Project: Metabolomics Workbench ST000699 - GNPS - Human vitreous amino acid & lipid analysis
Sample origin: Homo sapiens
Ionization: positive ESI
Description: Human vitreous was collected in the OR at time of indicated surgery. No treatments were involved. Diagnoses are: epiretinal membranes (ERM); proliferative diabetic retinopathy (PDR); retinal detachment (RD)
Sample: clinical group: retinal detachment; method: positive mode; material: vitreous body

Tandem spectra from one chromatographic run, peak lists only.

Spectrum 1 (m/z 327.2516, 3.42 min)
327.251 <100%>, 266.974 <41%>, 251.051 <17%>, 251.005 <7%>, 229.104 <15%>, 215.070 <4%>, 204.930 <8%>, 168.054 <2%>, 153.069 <17%>, 152.060 <14%>, 137.026 <8%>, 127.114 <16%>, 98.986 <8%>, 57.072 <15%>

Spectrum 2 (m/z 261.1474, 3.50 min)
220.066 <33%>, 220.017 <11%>, 201.031 <14%>, 177.006 <13%>, 160.042 <9%>, 160.030 <6%>, 160.005 <28%>, 159.026 <13%>, 158.992 <14%>, 141.024 <9%>, 141.005 <28%>, 99.979 <41%>, 98.975 <100%>

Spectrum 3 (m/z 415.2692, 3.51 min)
415.274 <100%>, 303.159 <10%>, 256.969 <5%>, 160.097 <3%>, 119.085 <12%>

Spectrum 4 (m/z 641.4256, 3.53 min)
641.431 <56%>, 251.195 <3%>, 251.178 <8%>, 250.173 <19%>, 219.173 <100%>

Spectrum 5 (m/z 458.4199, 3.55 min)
458.423 <70%>, 441.318 <4%>, 441.275 <6%>, 416.318 <8%>, 324.228 <7%>, 88.114 <100%>, 88.080 <3%>

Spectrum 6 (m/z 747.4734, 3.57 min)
747.472 <100%>, 730.443 <36%>, 674.385 <18%>, 674.368 <38%>, 618.346 <6%>, 618.321 <31%>, 618.299 <24%>, 600.310 <7%>, 562.271 <15%>, 562.244 <42%>, 506.191 <63%>, 456.195 <12%>, 276.097 <6%>, 178.092 <5%>

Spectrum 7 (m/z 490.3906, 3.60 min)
490.396 <100%>, 371.253 <9%>, 371.238 <12%>, 332.293 <9%>, 329.259 <87%>, 329.188 <5%>, 328.256 <51%>, 327.252 <38%>, 301.229 <11%>, 300.222 <6%>, 129.115 <12%>, 127.114 <13%>, 100.112 <45%>, 57.078 <6%>

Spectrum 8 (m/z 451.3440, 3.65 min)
451.342 <100%>, 304.968 <12%>, 302.959 <9%>, 60.065 <19%>, 59.063 <81%>

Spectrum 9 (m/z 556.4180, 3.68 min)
556.424 <100%>, 554.643 <4%>, 539.370 <7%>, 539.304 <4%>, 539.286 <5%>, 405.206 <3%>, 373.099 <7%>, 371.218 <32%>, 371.102 <4%>, 357.047 <2%>, 282.041 <3%>, 177.090 <69%>, 166.105 <2%>, 133.064 <4%>

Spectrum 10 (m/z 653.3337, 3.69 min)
653.335 <100%>, 636.328 <43%>, 621.315 <7%>, 621.292 <5%>, 597.277 <5%>, 597.256 <3%>, 597.214 <10%>, 580.257 <8%>, 541.147 <2%>, 524.217 <5%>, 447.166 <28%>, 369.183 <100%>, 220.179 <3%>, 181.026 <8%>

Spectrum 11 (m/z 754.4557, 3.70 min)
754.454 <100%>, 752.007 <3%>, 737.402 <2%>, 694.292 <2%>, 653.330 <2%>, 413.259 <5%>, 102.129 <16%>, 59.064 <1%>

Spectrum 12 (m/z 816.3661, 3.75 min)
816.358 <65%>, 799.355 <11%>, 799.328 <28%>, 781.388 <4%>, 781.319 <27%>, 665.259 <100%>, 647.242 <3%>, 645.248 <2%>, 515.187 <3%>, 459.126 <3%>, 417.167 <2%>, 313.089 <6%>, 249.113 <2%>, 133.065 <14%>

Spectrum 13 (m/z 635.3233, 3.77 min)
635.326 <100%>, 579.317 <1%>, 579.262 <24%>, 523.204 <18%>, 514.899 <2%>, 467.132 <8%>, 417.166 <1%>, 361.091 <4%>, 335.179 <1%>, 297.128 <2%>, 271.207 <3%>, 223.051 <2%>, 219.174 <5%>, 163.111 <3%>

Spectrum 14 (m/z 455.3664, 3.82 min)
455.369 <33%>, 414.269 <100%>, 413.269 <10%>, 302.142 <3%>

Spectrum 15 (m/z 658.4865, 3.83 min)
658.489 <100%>, 641.399 <5%>, 641.350 <5%>, 534.192 <4%>, 459.270 <8%>, 459.249 <3%>, 413.265 <3%>, 268.188 <2%>, 177.091 <32%>, 133.073 <2%>

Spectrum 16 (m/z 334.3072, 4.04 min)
334.307 <100%>, 317.248 <12%>, 315.994 <4%>, 299.220 <13%>, 299.188 <6%>, 299.159 <3%>, 299.138 <3%>, 274.978 <3%>, 256.964 <10%>, 229.116 <3%>, 201.145 <4%>, 173.117 <4%>, 149.057 <3%>, 98.976 <2%>

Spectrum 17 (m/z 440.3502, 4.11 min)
440.351 <43%>, 423.375 <3%>, 423.341 <6%>, 423.328 <5%>, 423.318 <9%>, 423.239 <3%>, 399.290 <5%>, 303.288 <100%>, 198.990 <5%>, 107.070 <16%>, 89.062 <7%>

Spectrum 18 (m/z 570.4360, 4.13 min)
570.437 <100%>, 553.433 <6%>, 535.367 <2%>, 371.206 <11%>, 179.126 <1%>, 177.090 <57%>, 133.085 <3%>, 133.062 <6%>

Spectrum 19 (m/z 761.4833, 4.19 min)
761.484 <100%>, 744.457 <11%>, 688.397 <4%>, 219.174 <86%>, 179.106 <4%>

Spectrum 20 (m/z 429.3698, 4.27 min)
429.368 <91%>, 394.388 <10%>, 383.330 <26%>, 371.227 <7%>, 370.130 <3%>, 369.245 <62%>, 359.022 <3%>, 351.259 <10%>, 328.083 <9%>, 322.876 <9%>, 309.054 <3%>, 89.116 <8%>, 88.114 <6%>, 59.063 <100%>

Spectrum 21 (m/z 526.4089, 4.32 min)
526.415 <96%>, 509.392 <8%>, 413.263 <5%>, 327.184 <30%>, 177.091 <100%>, 133.065 <13%>

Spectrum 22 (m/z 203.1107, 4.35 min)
185.094 <63%>, 167.079 <100%>, 161.966 <44%>, 161.063 <24%>, 155.082 <63%>, 143.056 <49%>, 137.068 <24%>, 125.072 <23%>, 119.020 <24%>, 102.972 <22%>, 101.023 <19%>, 101.010 <77%>, 96.072 <48%>, 83.000 <82%>

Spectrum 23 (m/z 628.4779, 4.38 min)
628.477 <100%>, 611.484 <6%>, 611.429 <22%>, 485.351 <9%>, 467.408 <10%>, 439.374 <8%>, 415.253 <4%>, 415.228 <7%>, 371.102 <18%>, 355.281 <9%>, 355.066 <11%>, 327.259 <3%>, 177.091 <40%>, 133.064 <5%>

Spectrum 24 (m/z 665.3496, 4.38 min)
665.342 <100%>, 545.241 <10%>, 531.275 <17%>, 472.933 <9%>, 441.202 <9%>, 411.188 <4%>, 347.293 <8%>, 279.123 <16%>, 275.118 <2%>, 237.163 <30%>, 195.115 <1%>, 133.066 <23%>, 119.086 <27%>, 59.051 <6%>

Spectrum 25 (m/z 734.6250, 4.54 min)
734.628 <68%>, 676.331 <3%>, 675.325 <5%>, 415.302 <32%>, 397.400 <18%>, 397.292 <100%>, 396.410 <8%>, 396.393 <6%>, 396.381 <6%>, 396.303 <5%>, 327.078 <8%>, 285.167 <15%>, 173.043 <6%>, 59.062 <6%>

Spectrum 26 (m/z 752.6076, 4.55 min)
653.338 <26%>, 447.168 <2%>, 415.273 <64%>, 414.270 <100%>, 413.267 <46%>, 361.321 <2%>, 302.141 <3%>, 301.139 <7%>

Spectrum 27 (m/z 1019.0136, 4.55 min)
1019.017 <17%>, 681.682 <96%>, 680.673 <3%>, 344.350 <100%>, 343.351 <4%>

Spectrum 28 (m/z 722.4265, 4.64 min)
722.429 <100%>, 705.452 <2%>, 705.377 <1%>, 607.571 <2%>, 503.325 <1%>, 391.281 <1%>, 314.154 <1%>, 291.239 <1%>, 173.150 <1%>, 117.103 <1%>, 117.085 <1%>, 102.129 <17%>, 88.112 <1%>

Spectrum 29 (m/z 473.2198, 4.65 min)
473.219 <38%>, 417.255 <2%>, 417.159 <100%>, 361.194 <5%>, 361.096 <11%>, 305.130 <2%>, 305.033 <6%>, 229.002 <4%>, 210.992 <3%>, 165.030 <5%>, 147.116 <4%>, 147.020 <13%>, 117.010 <2%>

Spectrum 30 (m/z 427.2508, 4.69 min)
427.251 <100%>, 344.971 <6%>, 279.051 <5%>, 277.067 <4%>, 261.075 <1%>, 247.061 <10%>, 210.990 <1%>, 195.002 <4%>, 194.995 <7%>, 180.977 <7%>, 179.006 <9%>, 164.983 <5%>, 88.111 <8%>

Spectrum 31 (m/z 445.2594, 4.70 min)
427.248 <100%>, 385.271 <4%>, 342.958 <11%>, 322.911 <14%>, 296.996 <34%>, 214.995 <8%>, 179.000 <14%>, 164.983 <12%>, 59.069 <10%>

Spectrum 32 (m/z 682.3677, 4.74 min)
682.368 <9%>, 623.314 <4%>, 622.311 <100%>, 621.304 <14%>, 566.249 <22%>, 565.244 <5%>, 510.187 <25%>, 509.184 <13%>, 454.123 <5%>, 453.122 <4%>, 336.180 <3%>, 335.177 <4%>, 279.113 <3%>, 223.050 <3%>

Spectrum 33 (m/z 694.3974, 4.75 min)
694.394 <100%>, 685.513 <1%>, 677.523 <1%>, 621.307 <19%>, 579.532 <28%>, 565.241 <3%>, 510.182 <1%>, 509.188 <2%>, 407.256 <1%>, 253.251 <1%>, 74.098 <10%>

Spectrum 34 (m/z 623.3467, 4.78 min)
567.254 <82%>, 566.251 <22%>, 511.191 <100%>, 510.186 <55%>, 509.184 <9%>, 455.129 <23%>, 454.127 <19%>, 337.185 <9%>, 336.181 <12%>, 280.119 <15%>, 279.114 <10%>, 272.209 <8%>, 224.055 <11%>, 223.051 <17%>

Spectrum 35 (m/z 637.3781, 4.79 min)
621.309 <100%>, 620.298 <4%>, 581.272 <2%>, 581.238 <8%>, 565.264 <7%>, 565.239 <13%>, 565.221 <6%>, 509.183 <26%>, 453.117 <4%>, 335.183 <4%>, 279.116 <5%>, 271.203 <4%>

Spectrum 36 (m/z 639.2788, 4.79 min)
622.311 <100%>, 621.309 <12%>, 566.249 <35%>, 565.247 <9%>, 510.187 <30%>, 509.184 <20%>, 454.126 <11%>, 453.122 <8%>, 336.180 <8%>, 335.177 <7%>, 280.118 <5%>, 279.114 <7%>, 272.208 <5%>, 223.052 <6%>

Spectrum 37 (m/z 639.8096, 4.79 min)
622.310 <100%>, 566.249 <39%>, 565.247 <7%>, 510.187 <52%>, 509.183 <18%>, 454.125 <13%>, 453.121 <8%>, 336.180 <7%>, 335.177 <6%>, 280.117 <5%>, 279.114 <7%>, 272.209 <4%>, 224.055 <5%>, 223.051 <9%>

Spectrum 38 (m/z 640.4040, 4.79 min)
623.314 <100%>, 622.313 <7%>, 567.253 <26%>, 566.249 <8%>, 511.190 <27%>, 510.188 <16%>, 509.182 <3%>, 455.128 <6%>, 454.125 <5%>, 337.182 <4%>, 336.180 <4%>, 280.117 <3%>, 279.114 <3%>, 223.051 <3%>

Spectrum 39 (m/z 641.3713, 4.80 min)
624.318 <100%>, 623.314 <5%>, 568.254 <14%>, 567.253 <5%>, 512.193 <15%>, 511.190 <10%>, 510.187 <3%>, 456.129 <3%>, 455.125 <3%>

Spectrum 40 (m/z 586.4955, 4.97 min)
586.488 <100%>, 569.418 <37%>, 453.371 <3%>, 425.366 <16%>, 413.263 <35%>, 397.291 <15%>, 397.261 <8%>, 383.309 <18%>, 327.255 <14%>, 155.146 <3%>, 133.087 <12%>, 89.061 <6%>, 88.114 <69%>, 59.062 <2%>

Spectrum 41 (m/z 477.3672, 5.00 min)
477.374 <100%>, 417.164 <11%>, 417.144 <5%>, 395.301 <3%>, 395.283 <15%>, 372.946 <5%>, 363.315 <4%>, 335.188 <11%>, 327.258 <3%>, 288.928 <5%>, 284.967 <5%>, 271.205 <7%>, 250.173 <5%>, 59.064 <65%>

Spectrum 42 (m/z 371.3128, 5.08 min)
371.316 <56%>, 354.372 <100%>, 308.930 <7%>, 268.981 <43%>, 264.995 <6%>, 264.930 <28%>, 248.969 <12%>, 204.976 <32%>, 129.058 <7%>, 129.051 <8%>, 111.049 <12%>, 71.092 <6%>, 59.071 <7%>, 59.063 <34%>

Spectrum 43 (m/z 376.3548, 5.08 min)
376.357 <100%>, 359.314 <11%>, 341.307 <13%>, 341.269 <2%>, 341.241 <2%>, 341.228 <9%>, 334.008 <2%>, 316.013 <2%>, 274.974 <7%>, 267.273 <2%>, 256.965 <11%>, 201.154 <5%>, 95.087 <5%>, 88.114 <2%>

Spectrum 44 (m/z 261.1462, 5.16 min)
243.127 <15%>, 201.029 <22%>, 177.005 <19%>, 160.042 <22%>, 160.034 <6%>, 159.998 <12%>, 158.996 <43%>, 139.996 <17%>, 116.985 <5%>, 113.062 <3%>, 99.990 <5%>, 99.980 <18%>, 98.977 <100%>, 54.991 <4%>

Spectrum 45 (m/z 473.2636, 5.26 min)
473.265 <100%>, 415.271 <12%>, 414.271 <11%>, 413.266 <40%>, 353.237 <9%>, 327.088 <6%>, 322.926 <10%>, 306.980 <8%>, 301.138 <8%>, 59.063 <35%>

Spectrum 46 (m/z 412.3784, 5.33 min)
412.375 <100%>, 395.413 <9%>, 395.394 <41%>, 395.365 <25%>, 297.282 <8%>, 230.248 <5%>, 156.139 <8%>, 83.089 <1%>

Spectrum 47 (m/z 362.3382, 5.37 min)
362.338 <100%>, 345.264 <2%>, 327.251 <87%>, 327.207 <5%>, 201.149 <44%>, 127.111 <8%>, 57.070 <2%>

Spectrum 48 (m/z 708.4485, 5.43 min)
708.440 <100%>, 691.440 <1%>, 691.358 <1%>, 691.334 <1%>, 621.349 <11%>, 621.314 <1%>, 259.211 <1%>, 88.113 <15%>

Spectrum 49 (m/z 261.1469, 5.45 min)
220.065 <4%>, 201.057 <13%>, 177.000 <12%>, 160.001 <30%>, 159.031 <44%>, 158.998 <26%>, 141.003 <18%>, 139.999 <43%>, 99.980 <33%>, 99.004 <6%>, 98.976 <100%>, 59.066 <9%>

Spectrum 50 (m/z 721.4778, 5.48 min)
721.483 <100%>, 661.281 <3%>, 661.251 <5%>, 653.448 <19%>, 653.424 <11%>, 391.276 <4%>, 313.158 <4%>, 313.144 <7%>, 184.071 <11%>, 119.088 <4%>, 119.082 <1%>, 69.049 <2%>

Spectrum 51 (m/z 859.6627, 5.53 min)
859.661 <100%>, 856.835 <1%>, 842.480 <1%>, 841.646 <1%>, 737.421 <1%>, 623.498 <1%>, 469.327 <34%>, 413.264 <40%>, 301.139 <1%>, 184.074 <8%>

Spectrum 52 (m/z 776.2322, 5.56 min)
776.227 <100%>, 741.188 <10%>, 725.153 <5%>, 519.138 <6%>, 503.104 <13%>, 445.119 <14%>, 429.088 <19%>, 371.101 <41%>, 355.069 <44%>, 341.016 <11%>, 299.059 <7%>, 297.081 <5%>, 281.051 <13%>, 223.064 <7%>

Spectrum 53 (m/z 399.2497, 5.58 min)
399.244 <97%>, 381.317 <5%>, 356.990 <29%>, 356.972 <5%>, 338.989 <5%>, 338.967 <100%>, 338.956 <14%>, 299.163 <52%>, 256.971 <8%>, 256.960 <39%>, 199.071 <18%>, 173.094 <25%>

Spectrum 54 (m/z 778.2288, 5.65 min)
778.228 <100%>, 743.203 <23%>, 503.110 <7%>, 447.121 <22%>, 445.122 <7%>, 373.096 <21%>, 371.102 <21%>, 357.066 <17%>, 356.073 <6%>, 355.062 <15%>, 342.019 <7%>, 299.073 <8%>, 297.082 <16%>, 267.005 <12%>

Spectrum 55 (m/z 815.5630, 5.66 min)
815.564 <100%>, 798.568 <1%>, 798.529 <3%>, 780.508 <2%>, 755.550 <1%>, 742.470 <1%>, 696.477 <4%>, 696.444 <1%>, 674.493 <1%>, 609.247 <1%>, 579.537 <21%>, 233.189 <4%>, 233.157 <1%>, 219.174 <16%>

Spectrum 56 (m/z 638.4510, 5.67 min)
636.319 <3%>, 621.310 <100%>, 565.252 <18%>, 509.182 <18%>, 453.124 <7%>, 432.181 <3%>, 431.168 <3%>, 353.182 <4%>, 335.177 <4%>, 298.131 <5%>, 279.116 <4%>, 271.204 <4%>, 223.047 <4%>, 88.113 <40%>

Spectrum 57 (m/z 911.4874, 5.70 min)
911.497 <100%>, 858.458 <4%>, 726.557 <87%>, 725.543 <11%>, 521.383 <11%>, 386.279 <3%>, 343.188 <3%>

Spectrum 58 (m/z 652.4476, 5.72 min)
652.445 <50%>, 635.365 <100%>, 570.335 <4%>, 102.127 <23%>

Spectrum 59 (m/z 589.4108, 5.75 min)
589.417 <100%>, 533.371 <1%>, 533.350 <6%>, 59.064 <17%>

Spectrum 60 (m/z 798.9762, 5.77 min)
391.285 <100%>, 279.159 <10%>, 261.152 <4%>, 167.035 <7%>, 149.023 <24%>, 113.133 <2%>

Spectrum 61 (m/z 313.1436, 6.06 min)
313.146 <43%>, 205.088 <30%>, 149.024 <100%>, 121.036 <5%>, 105.026 <13%>, 93.040 <2%>, 91.065 <15%>, 91.056 <56%>, 59.063 <8%>

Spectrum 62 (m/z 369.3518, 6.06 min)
369.354 <100%>, 266.981 <7%>, 178.961 <5%>, 161.135 <10%>, 149.129 <5%>, 133.105 <7%>, 95.087 <10%>

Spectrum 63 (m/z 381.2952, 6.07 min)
381.297 <100%>, 364.301 <5%>, 260.957 <8%>, 231.095 <4%>, 214.957 <11%>, 176.933 <9%>, 172.944 <16%>, 102.130 <4%>, 59.061 <2%>

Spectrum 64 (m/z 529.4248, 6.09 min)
529.428 <100%>, 413.267 <11%>, 139.128 <12%>, 59.064 <35%>

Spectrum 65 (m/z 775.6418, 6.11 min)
775.641 <11%>, 717.590 <100%>, 184.073 <25%>

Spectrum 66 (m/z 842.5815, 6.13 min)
822.573 <2%>, 784.646 <2%>, 784.570 <100%>, 783.574 <15%>, 739.565 <14%>, 184.075 <14%>

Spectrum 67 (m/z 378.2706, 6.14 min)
378.275 <100%>, 369.268 <45%>, 274.986 <8%>, 264.267 <21%>, 257.971 <12%>, 256.968 <6%>, 256.960 <4%>, 222.017 <7%>, 216.944 <5%>, 180.954 <10%>, 162.944 <26%>, 136.931 <6%>, 118.921 <7%>, 93.069 <5%>

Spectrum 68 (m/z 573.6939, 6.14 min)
571.866 <14%>, 554.447 <14%>, 517.350 <16%>, 412.350 <46%>, 384.319 <100%>, 383.316 <83%>, 378.286 <8%>, 378.270 <21%>, 356.290 <52%>, 355.285 <14%>, 328.257 <5%>, 125.103 <8%>

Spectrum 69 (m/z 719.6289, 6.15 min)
717.280 <2%>, 701.587 <4%>, 186.079 <12%>, 185.077 <33%>, 184.074 <100%>

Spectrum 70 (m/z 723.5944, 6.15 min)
723.597 <100%>, 664.524 <25%>, 540.532 <10%>, 516.520 <1%>, 510.538 <1%>, 510.509 <1%>, 184.070 <1%>

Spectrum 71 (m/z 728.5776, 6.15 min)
728.579 <15%>, 718.595 <2%>, 717.586 <100%>, 680.500 <34%>, 556.506 <16%>, 184.074 <29%>

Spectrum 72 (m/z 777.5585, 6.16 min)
777.561 <33%>, 747.568 <5%>, 747.548 <9%>, 739.575 <16%>, 719.597 <100%>, 718.593 <21%>, 718.037 <3%>, 718.012 <3%>, 680.493 <9%>, 556.514 <5%>, 458.248 <2%>, 186.076 <2%>, 185.077 <6%>, 184.074 <23%>

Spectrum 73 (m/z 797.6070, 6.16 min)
797.597 <29%>, 739.567 <100%>, 680.518 <44%>, 614.473 <5%>, 233.179 <26%>, 198.094 <3%>, 162.955 <18%>, 117.102 <13%>

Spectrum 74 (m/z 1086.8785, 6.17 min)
1066.068 <2%>, 740.581 <5%>, 739.575 <84%>, 717.587 <100%>, 699.605 <2%>, 680.505 <12%>, 184.073 <12%>

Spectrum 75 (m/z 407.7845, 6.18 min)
391.293 <7%>, 391.283 <25%>, 378.779 <7%>, 378.275 <100%>, 369.264 <13%>, 338.956 <5%>, 279.159 <11%>, 264.272 <11%>, 240.029 <4%>, 167.032 <2%>, 162.945 <19%>, 149.027 <15%>, 118.921 <8%>, 104.106 <5%>

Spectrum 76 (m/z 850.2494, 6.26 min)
850.252 <100%>, 815.216 <14%>, 577.126 <2%>, 519.140 <3%>, 503.108 <5%>, 445.121 <17%>, 429.088 <13%>, 371.102 <29%>, 355.070 <36%>, 341.017 <8%>, 297.083 <3%>, 281.050 <8%>, 266.999 <2%>, 223.063 <3%>

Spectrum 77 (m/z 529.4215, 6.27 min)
529.426 <100%>, 512.384 <1%>, 499.251 <3%>, 413.290 <8%>, 413.268 <14%>, 381.019 <4%>, 364.913 <2%>, 362.979 <8%>, 327.285 <24%>, 217.099 <4%>, 139.123 <32%>, 138.104 <3%>, 60.067 <1%>, 59.064 <60%>

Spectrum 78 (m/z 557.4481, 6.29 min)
557.449 <100%>, 540.430 <3%>, 540.168 <2%>, 413.270 <8%>, 372.229 <3%>, 299.152 <2%>, 173.090 <1%>, 167.157 <6%>, 167.114 <5%>, 167.089 <1%>, 167.083 <3%>, 59.063 <50%>

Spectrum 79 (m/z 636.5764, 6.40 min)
636.578 <100%>, 619.606 <1%>, 451.357 <1%>, 437.367 <3%>, 293.044 <1%>, 283.178 <18%>, 177.117 <3%>, 133.087 <14%>, 89.058 <4%>

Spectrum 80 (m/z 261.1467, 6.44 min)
201.066 <14%>, 201.025 <9%>, 200.025 <14%>, 178.011 <7%>, 177.045 <20%>, 160.037 <22%>, 159.998 <33%>, 159.046 <6%>, 159.034 <23%>, 158.996 <14%>, 141.004 <23%>, 140.006 <17%>, 99.981 <22%>, 98.975 <100%>

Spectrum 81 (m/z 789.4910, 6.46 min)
789.502 <100%>, 787.015 <1%>, 733.465 <7%>, 733.424 <1%>, 731.607 <14%>, 730.514 <1%>, 730.484 <21%>, 729.517 <2%>, 729.454 <1%>, 606.490 <8%>, 604.534 <2%>, 579.521 <4%>, 184.074 <3%>, 146.981 <1%>

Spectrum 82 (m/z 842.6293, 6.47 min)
842.622 <21%>, 825.424 <4%>, 784.631 <3%>, 784.579 <100%>, 784.532 <3%>, 763.441 <3%>, 757.533 <17%>, 579.522 <3%>, 184.078 <9%>, 59.064 <7%>

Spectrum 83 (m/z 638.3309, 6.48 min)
638.339 <15%>, 621.310 <100%>, 565.256 <14%>, 509.190 <19%>, 509.158 <4%>, 453.130 <10%>, 335.178 <6%>, 279.123 <5%>, 271.213 <3%>, 223.052 <2%>

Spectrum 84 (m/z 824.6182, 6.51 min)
824.622 <48%>, 786.479 <2%>, 766.570 <100%>, 764.552 <7%>, 554.216 <25%>, 413.267 <6%>, 184.074 <16%>

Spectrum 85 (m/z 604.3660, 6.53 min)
587.350 <14%>, 569.339 <5%>, 569.321 <10%>, 553.309 <5%>, 487.223 <3%>, 471.228 <6%>, 427.304 <4%>, 427.253 <100%>, 405.164 <3%>, 389.156 <3%>, 263.057 <4%>, 207.102 <3%>, 194.999 <2%>, 179.006 <5%>

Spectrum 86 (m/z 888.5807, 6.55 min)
888.579 <100%>, 832.591 <3%>, 830.560 <3%>, 828.473 <5%>, 825.483 <3%>, 811.563 <7%>, 785.429 <2%>, 769.565 <7%>, 755.503 <6%>, 727.501 <4%>, 555.210 <3%>, 554.233 <2%>, 554.210 <2%>, 59.062 <2%>

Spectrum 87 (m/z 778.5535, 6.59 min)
760.619 <2%>, 760.592 <4%>, 760.556 <5%>, 718.581 <4%>, 637.519 <97%>, 579.530 <100%>, 281.053 <3%>, 184.076 <12%>, 147.063 <3%>, 59.062 <2%>

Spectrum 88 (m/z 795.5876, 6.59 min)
778.559 <16%>, 579.533 <100%>, 185.076 <3%>, 184.073 <24%>

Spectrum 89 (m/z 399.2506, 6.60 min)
381.315 <10%>, 356.976 <10%>, 338.971 <100%>, 299.164 <37%>, 256.963 <60%>, 199.073 <21%>, 59.064 <7%>

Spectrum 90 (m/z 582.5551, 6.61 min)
582.563 <100%>, 547.539 <10%>, 192.107 <9%>, 149.033 <5%>, 59.061 <28%>

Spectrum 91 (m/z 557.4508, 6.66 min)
557.451 <100%>, 374.115 <14%>, 167.156 <5%>, 167.119 <2%>, 167.078 <2%>, 59.063 <56%>
